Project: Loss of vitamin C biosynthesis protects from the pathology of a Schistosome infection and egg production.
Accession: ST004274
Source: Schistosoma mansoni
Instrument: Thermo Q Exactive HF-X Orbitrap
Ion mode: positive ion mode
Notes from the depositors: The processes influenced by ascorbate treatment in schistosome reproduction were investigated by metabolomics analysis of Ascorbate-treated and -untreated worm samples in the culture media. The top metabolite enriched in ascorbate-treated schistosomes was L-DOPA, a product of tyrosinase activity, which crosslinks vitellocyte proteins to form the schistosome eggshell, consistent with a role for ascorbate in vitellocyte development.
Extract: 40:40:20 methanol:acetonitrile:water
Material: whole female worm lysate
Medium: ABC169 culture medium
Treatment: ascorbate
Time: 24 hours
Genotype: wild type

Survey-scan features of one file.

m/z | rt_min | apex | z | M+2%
117.102 | 2.50 | 2.5e5 | - | -
108.081 | 2.50 | 1.3e5 | - | -
205.118 | 2.50 | 1.2e5 | - | -
244.201 | 2.50 | 1.1e5 | - | -
239.105 | 2.50 | 7.7e4 | - | -
725.529 | 2.52 | 2.0e5 | - | -
414.320 | 2.52 | 1.6e5 | - | -
288.253 | 2.52 | 1.5e5 | - | -
767.540 | 2.54 | 1.5e5 | - | -
634.450 | 2.54 | 1.2e5 | - | -
101.059 | 2.54 | 1.2e5 | - | -
425.135 | 2.54 | 1.1e5 | - | -
774.632 | 2.54 | 9.8e4 | - | -
692.557 | 2.54 | 9.3e4 | - | -
120.065 | 2.56 | 3.5e5 | - | -
458.346 | 2.56 | 2.1e5 | - | -
354.284 | 2.56 | 2.0e5 | - | -
820.583 | 2.56 | 9.7e4 | - | -
274.237 | 2.56 | 9.3e4 | - | -
314.304 | 2.58 | 1.7e5 | - | -
748.611 | 2.58 | 1.5e5 | - | -
246.242 | 2.58 | 1.3e5 | - | -
370.294 | 2.58 | 7.5e4 | - | -
118.063 | 2.60 | 9.0e5 | - | -
831.570 | 2.60 | 1.5e5 | - | -
757.556 | 2.60 | 1.3e5 | - | -
155.081 | 2.60 | 1.2e5 | - | -
158.040 | 2.60 | 1.0e5 | - | -
294.144 | 2.60 | 9.8e4 | - | -
200.200 | 2.61 | 8.8e5 | 1 | -
813.618 | 2.61 | 3.2e5 | - | -
221.034 | 2.61 | 2.9e5 | - | -
152.948 | 2.61 | 1.1e5 | - | -
230.139 | 2.63 | 8.1e5 | - | -
144.985 | 2.63 | 2.6e5 | - | -
314.324 | 2.63 | 2.3e5 | - | -
326.843 | 2.63 | 2.0e5 | - | -
482.404 | 2.63 | 1.3e5 | - | -
720.588 | 2.63 | 1.2e5 | - | -
485.358 | 2.63 | 1.1e5 | - | -
